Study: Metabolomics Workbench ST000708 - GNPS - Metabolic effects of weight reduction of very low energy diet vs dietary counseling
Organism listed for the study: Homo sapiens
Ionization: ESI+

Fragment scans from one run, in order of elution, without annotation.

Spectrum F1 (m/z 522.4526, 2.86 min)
104.1076 4, 145.1005 4, 184.0741 17, 223.1687 4, 296.2086 3, 331.2678 3, 345.2852 6, 379.2911 4, 433.3847 3, 451.3945 8, 462.2682 4, 469.4052 59, 487.3532 3, 487.4114 49, 504.3633 6, 504.4173 7, 505.4248 100, 522.4561 62

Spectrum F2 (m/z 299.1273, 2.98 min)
57.0727 7, 81.0704 8, 96.9501 16, 109.1166 5, 130.9379 100, 153.0158 14, 155.0912 5, 186.9998 94, 189.1558 6, 196.9118 6, 220.9147 4, 220.9567 4, 239.1402 5, 243.0657 41, 243.0843 7, 263.2304 7, 281.2462 51, 299.1235 66

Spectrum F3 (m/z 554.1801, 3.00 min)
73.0504 2, 207.0314 13, 223.0638 27, 267.0000 21, 281.0514 22, 297.0834 6, 341.0182 3, 355.0707 72, 371.1026 100, 429.0940 2, 445.1196 3, 519.1406 4, 537.1458 7, 554.1779 26

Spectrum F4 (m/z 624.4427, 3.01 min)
165.0914 35, 431.3897 100, 564.2200 3, 607.4191 9, 624.4494 66

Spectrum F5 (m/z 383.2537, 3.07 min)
323.2261 100, 341.2305 3, 383.2527 29

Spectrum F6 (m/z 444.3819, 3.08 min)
59.0628 3, 309.2083 3, 309.2186 2, 310.2121 14, 323.2245 29, 324.2287 100, 325.2245 2, 342.2365 4, 381.3712 5, 383.2597 4, 384.2535 21, 384.2847 3, 409.3679 3, 427.3102 5

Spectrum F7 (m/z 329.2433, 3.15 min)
80.9741 4, 98.9845 36, 174.9918 13, 176.9919 15, 250.9913 2, 251.0035 6, 252.9951 13, 269.2229 1, 270.1500 1, 329.2430 100

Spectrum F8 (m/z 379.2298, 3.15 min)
167.0804 3, 214.9513 6, 264.1669 3, 319.3299 11, 336.1896 15, 338.2028 100, 356.2137 23, 361.3251 4

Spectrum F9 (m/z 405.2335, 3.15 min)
57.0723 1, 81.0710 3, 95.0863 3, 109.1040 2, 149.0248 1, 173.1311 2, 263.2787 2, 265.2106 9, 279.2297 3, 322.2137 4, 323.2282 43, 327.2898 6, 345.2166 5, 345.3002 20, 387.3292 10, 388.2923 2, 405.2293 100

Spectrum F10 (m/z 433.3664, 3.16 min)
127.0874 1, 153.0560 1, 350.2186 3, 373.2909 16, 415.3590 15, 433.3694 100

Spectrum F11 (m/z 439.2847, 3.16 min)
324.1820 4, 336.1930 9, 338.2029 100, 351.3010 4, 379.2293 20, 398.2274 8, 398.2679 8, 439.2824 9

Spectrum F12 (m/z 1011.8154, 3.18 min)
309.2092 5, 635.4900 2, 653.4940 3, 667.5192 86, 727.5383 12, 1011.8129 100

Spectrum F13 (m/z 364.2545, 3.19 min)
57.0713 4, 84.0847 4, 110.1060 5, 239.1455 4, 253.2472 7, 254.2575 8, 255.2598 8, 272.2701 4, 273.2664 6, 322.1296 6, 323.2260 38, 327.2934 9, 328.2585 3, 328.2943 5, 329.2964 100, 346.3126 4, 347.3070 58, 347.3496 4

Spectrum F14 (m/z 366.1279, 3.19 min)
84.0820 3, 88.1234 17, 139.0090 7, 181.0494 12, 201.0511 13, 223.1134 37, 265.2165 5, 279.1131 10, 325.2441 100, 349.2523 26, 349.3068 40

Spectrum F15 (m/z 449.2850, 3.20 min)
104.9911 10, 315.2212 12, 367.2828 100, 389.2536 18, 389.2726 16, 389.3057 3, 449.2817 35

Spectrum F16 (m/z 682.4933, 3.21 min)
267.1093 1, 324.1859 17, 324.2128 2, 327.2786 1, 327.2926 1, 327.3067 1, 338.1992 11, 342.2024 1, 398.2451 2, 430.2429 5, 430.2644 1, 569.4494 1, 608.4624 4, 664.4865 14, 682.4936 100

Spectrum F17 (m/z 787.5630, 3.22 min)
184.0729 4, 309.2114 25, 383.2531 13, 401.2683 3, 443.2684 84, 635.4884 12, 653.4813 5, 667.5306 2, 695.5387 4, 705.4493 2, 727.5413 36, 787.5609 100

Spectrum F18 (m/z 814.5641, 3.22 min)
184.0720 19, 646.4144 5, 778.5334 27, 778.5871 2, 794.0325 2, 796.5508 47, 814.5616 100

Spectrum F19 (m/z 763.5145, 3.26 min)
184.0828 22, 309.2088 66, 401.2427 56, 602.3744 39, 635.4891 100, 643.2077 80, 643.2908 40, 653.4844 25, 690.4537 31, 701.1782 53, 703.2540 53, 703.3157 32, 703.3438 21, 703.3775 42, 703.5048 53, 722.4234 21, 727.5505 88, 763.5181 27

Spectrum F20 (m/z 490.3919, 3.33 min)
83.0877 16, 100.1122 74, 131.0876 7, 185.0847 6, 217.1042 13, 313.2553 10, 313.2762 59, 342.0234 8, 429.1492 12, 430.0928 52, 432.3709 9, 455.3139 34, 455.3399 100, 473.3545 45

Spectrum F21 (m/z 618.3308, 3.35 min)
184.0726 2, 338.2359 3, 338.2580 1, 462.3619 3, 498.1509 4, 498.1761 1, 556.2673 2, 558.0180 2, 558.1797 7, 558.2940 1, 559.1622 1, 562.3007 4, 588.3672 3, 601.3641 2, 618.3286 100

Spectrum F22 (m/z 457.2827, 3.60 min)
173.0410 2, 323.2261 100, 337.2405 3, 341.2437 3, 397.2616 8, 397.2861 12, 457.2860 84

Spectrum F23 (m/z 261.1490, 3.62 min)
54.9873 8, 98.9751 100, 99.9787 27, 140.0028 22, 140.9601 12, 141.0064 18, 141.0308 5, 141.0425 6, 157.0580 5, 158.9944 16, 159.0318 16, 159.9975 7, 160.0096 6, 160.0359 14, 160.0444 5, 201.0201 6, 201.0591 19, 220.1015 5

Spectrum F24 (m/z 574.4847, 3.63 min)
135.1207 3, 173.1388 3, 209.1564 3, 221.1479 3, 277.2173 21, 279.2309 20, 301.2122 6, 302.2163 7, 317.2493 3, 319.2735 3, 347.2761 6, 373.3171 6, 433.3360 3, 473.3643 9, 521.4442 6, 539.4455 13, 556.4617 4, 557.4579 100

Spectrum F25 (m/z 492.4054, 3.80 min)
60.0835 2, 100.1106 2, 101.1160 2, 102.1279 100, 149.0224 8, 167.0336 3, 251.0475 7, 307.1078 15, 363.1713 34, 391.2782 10, 411.0908 4, 419.2335 16, 475.2983 43, 475.3431 3, 492.4026 57

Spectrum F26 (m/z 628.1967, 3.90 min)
73.0471 2, 207.0322 7, 223.0621 24, 241.0744 3, 266.9992 23, 281.0515 20, 297.0815 8, 341.0187 19, 355.0697 100, 371.1021 94, 429.0890 13, 445.1204 29, 593.1520 7, 611.1739 7, 626.1917 2, 628.1971 71

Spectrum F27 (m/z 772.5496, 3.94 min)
184.0735 27, 754.5403 100, 772.5489 81

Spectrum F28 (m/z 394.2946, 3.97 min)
149.0225 60, 150.0255 86, 151.0261 96, 152.0296 28, 167.0311 10, 168.0363 12, 169.0371 12, 195.1224 11, 198.1238 9, 229.9318 13, 232.9145 8, 271.9750 9, 281.1678 10, 293.1583 7, 352.2193 8, 377.2733 9, 377.3326 9, 394.2933 100

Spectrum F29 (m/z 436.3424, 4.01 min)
113.1318 3, 149.0232 51, 167.0338 11, 184.0699 2, 261.1473 6, 271.9699 5, 279.1606 9, 293.2089 2, 317.1638 2, 383.3334 4, 383.3636 2, 391.2878 63, 401.2374 3, 401.3364 2, 418.3802 2, 419.3036 3, 419.3222 6, 436.3434 100

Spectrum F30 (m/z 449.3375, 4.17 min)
59.0634 42, 84.0792 3, 169.1193 1, 349.2491 1, 367.2198 4, 389.3701 1, 449.3386 100

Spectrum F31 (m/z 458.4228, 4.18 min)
88.1130 100, 143.0816 4, 173.0469 11, 285.1684 4, 315.1786 4, 338.2092 9, 398.2918 57, 398.3350 16, 458.4177 91

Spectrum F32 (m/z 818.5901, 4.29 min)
184.0728 11, 635.4698 4, 759.4612 6, 800.5856 19, 818.5893 100

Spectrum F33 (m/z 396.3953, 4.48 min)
59.0632 87, 95.1033 3, 101.0609 12, 135.1209 4, 145.0644 3, 149.1303 2, 207.2135 3, 211.1267 3, 256.9482 4, 295.1923 4, 303.3142 13, 321.3167 5, 338.3396 100, 343.3440 3, 354.1732 10, 379.2315 5, 379.3181 4, 396.3932 73

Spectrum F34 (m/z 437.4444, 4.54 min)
55.0613 4, 83.0903 11, 88.1111 9, 98.9754 2, 100.1119 51, 149.0240 17, 256.9587 5, 317.1779 8, 350.3377 6, 376.2762 6, 376.2966 8, 377.2908 100, 392.2817 5, 392.2990 25, 419.3431 2, 419.3831 21, 419.4081 9, 437.4417 45

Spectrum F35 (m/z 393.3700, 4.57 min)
67.0555 4, 71.0884 6, 72.0910 2, 109.1021 15, 113.1329 3, 121.0312 3, 122.0326 2, 149.0231 100, 150.0265 98, 151.0281 63, 167.0335 13, 168.0365 11, 169.0398 8, 262.1518 3, 263.1567 3, 280.1637 6, 281.1655 9, 393.3730 36

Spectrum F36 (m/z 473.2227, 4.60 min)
147.0201 12, 147.1164 4, 165.0314 5, 210.9935 3, 229.0001 4, 305.0348 4, 361.0969 10, 361.1943 2, 417.1591 100, 473.2212 46

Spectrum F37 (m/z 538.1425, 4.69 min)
147.0626 9, 191.0015 8, 207.0289 30, 223.0631 61, 265.0224 8, 281.0509 100, 297.0867 24, 299.0603 17, 341.0310 4, 400.9891 15, 415.0437 14, 419.8561 5, 431.0762 10, 478.8805 6, 503.1072 34, 503.1227 7, 505.1202 11, 521.1201 77

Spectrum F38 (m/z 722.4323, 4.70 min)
102.1287 18, 433.1594 1, 509.1877 4, 565.2496 3, 621.3113 49, 722.4288 100

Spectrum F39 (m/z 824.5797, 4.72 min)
184.0723 21, 806.5664 100, 824.5770 86

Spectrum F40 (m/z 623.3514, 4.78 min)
223.0515 14, 224.0549 13, 272.2087 7, 279.1155 9, 280.1198 13, 281.1190 6, 335.1774 7, 336.1808 11, 337.1811 9, 435.1599 9, 453.1241 6, 454.1248 21, 455.1306 26, 509.1880 7, 510.1902 51, 511.1927 100, 566.2523 13, 567.2562 71

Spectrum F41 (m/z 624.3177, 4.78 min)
223.0520 3, 224.0607 2, 225.0611 2, 279.1155 2, 281.1191 3, 336.1814 2, 337.1826 2, 435.1563 2, 436.1697 2, 454.1232 2, 455.1212 2, 455.1404 2, 456.1257 3, 511.1973 8, 512.1949 14, 567.2567 4, 568.2572 11, 624.3201 100

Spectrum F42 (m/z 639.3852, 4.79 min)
223.0529 3, 271.2075 2, 272.2105 3, 279.1143 3, 280.1185 3, 335.1784 4, 336.1825 5, 453.1254 4, 454.1290 6, 509.1877 10, 510.1917 26, 565.2517 4, 566.2548 24, 621.3134 2, 622.3165 100

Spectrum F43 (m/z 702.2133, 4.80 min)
147.0618 3, 184.0701 3, 207.0359 5, 223.0642 13, 266.9977 10, 281.0527 15, 297.0827 9, 315.0970 4, 341.0172 22, 355.0707 56, 371.1025 52, 429.0918 40, 445.1204 44, 644.2870 11, 644.3112 2, 667.1856 13, 685.1993 3, 702.2132 100

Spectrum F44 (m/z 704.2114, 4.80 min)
341.0184 11, 343.0183 15, 355.0722 21, 356.0718 12, 357.0684 31, 371.1038 21, 372.1046 18, 373.0985 21, 429.0919 15, 430.0921 12, 431.0855 18, 446.1259 9, 447.1159 26, 643.2941 13, 644.2745 14, 644.3005 56, 669.1796 12, 704.2117 100

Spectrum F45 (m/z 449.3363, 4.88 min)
59.0631 42, 310.9783 2, 321.3049 2, 323.0226 1, 341.1699 1, 342.1872 3, 343.1868 2, 348.1741 1, 366.1837 4, 366.2228 2, 389.0112 3, 389.3389 5, 403.3639 1, 419.2511 2, 419.2933 1, 419.7739 2, 431.3571 5, 449.3423 100

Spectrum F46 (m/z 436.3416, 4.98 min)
98.9751 4, 149.0243 67, 162.9527 6, 167.0354 23, 271.9659 5, 279.1581 26, 293.1745 2, 332.0268 5, 383.3353 3, 391.2818 34, 391.2993 9, 395.2877 3, 419.3221 58, 436.3458 100

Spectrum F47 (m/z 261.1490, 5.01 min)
98.9755 100, 99.9810 40, 140.0018 21, 141.0045 9, 141.0361 13, 157.0527 19, 158.9939 7, 159.0291 8, 159.0380 12, 159.0637 6, 159.9932 17, 160.0335 19, 177.0711 3, 200.9562 4, 201.0112 5, 201.0626 26, 218.9483 6, 233.1464 8

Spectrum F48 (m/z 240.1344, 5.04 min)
84.0821 4, 85.0408 32, 114.0345 10, 115.0183 1, 127.0866 58, 138.9695 1, 139.0123 2, 149.0203 7, 156.0383 5, 156.0715 4, 177.0470 7, 181.0949 2, 198.0873 19, 198.1189 3, 198.1277 6, 223.0938 2, 240.1367 100

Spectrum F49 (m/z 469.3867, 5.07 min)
219.1470 1, 408.2256 7, 409.3535 18, 434.4014 5, 451.3729 25, 469.3910 100

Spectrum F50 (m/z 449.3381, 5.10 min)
59.0628 54, 59.0829 1, 84.0820 3, 238.1232 1, 239.1404 2, 366.1962 2, 368.2334 1, 390.1781 5, 414.3022 3, 419.2451 2, 431.3845 3, 449.3388 100

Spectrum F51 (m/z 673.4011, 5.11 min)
101.0612 2, 184.0745 100, 335.2255 9, 431.2130 5, 548.0099 11, 560.0645 6, 613.4231 18, 655.5075 37, 656.4835 6

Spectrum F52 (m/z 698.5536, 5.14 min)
514.4619 12, 515.4643 54, 638.4528 11, 639.4565 100, 696.3025 4

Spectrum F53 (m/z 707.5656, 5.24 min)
184.0719 1, 474.4729 1, 492.4773 1, 494.4940 3, 500.4807 2, 518.4909 2, 524.4994 13, 648.4948 23, 677.9946 1, 680.4201 1, 705.3218 1, 707.5635 100

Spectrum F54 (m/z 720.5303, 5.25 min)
184.0738 4, 185.0740 1, 262.2552 1, 280.2639 1, 346.0117 1, 461.7914 1, 500.4838 8, 501.4865 1, 518.4929 7, 650.4239 1, 654.4136 1, 680.4335 3, 690.9969 5, 691.4986 1, 718.2323 1, 720.5328 100

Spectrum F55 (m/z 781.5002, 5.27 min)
184.0697 23, 184.0785 4, 262.0537 8, 540.4537 9, 540.4779 27, 664.4474 3, 664.4699 54, 723.5115 26, 723.5419 100, 723.5933 10, 724.5504 5

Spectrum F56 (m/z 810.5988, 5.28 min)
184.0732 18, 723.5351 1, 725.5461 2, 751.5186 2, 792.5901 46, 808.0647 1, 810.5938 100

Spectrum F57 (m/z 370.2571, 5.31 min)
55.0578 1, 86.0963 2, 118.9221 5, 135.1134 1, 136.9303 2, 162.9456 20, 180.9556 1, 184.0767 2, 198.1277 2, 222.0214 6, 262.2551 10, 264.2681 2, 266.1488 1, 307.1327 1, 328.1624 1, 353.3482 2, 361.2485 19, 370.2567 100

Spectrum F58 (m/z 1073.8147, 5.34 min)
540.4664 6, 664.4702 14, 665.4747 3, 723.5405 100, 724.5373 11, 1073.8184 46

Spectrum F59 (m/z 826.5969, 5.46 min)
184.0731 21, 643.4683 4, 767.4592 5, 808.5848 100, 826.5904 91

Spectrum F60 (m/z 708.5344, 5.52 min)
88.1114 3, 184.0701 1, 280.2772 3, 383.3208 1, 455.7716 1, 488.4933 14, 506.4927 3, 649.5024 17, 678.9847 11, 679.6266 3, 691.4634 3, 706.2877 6, 708.5327 100
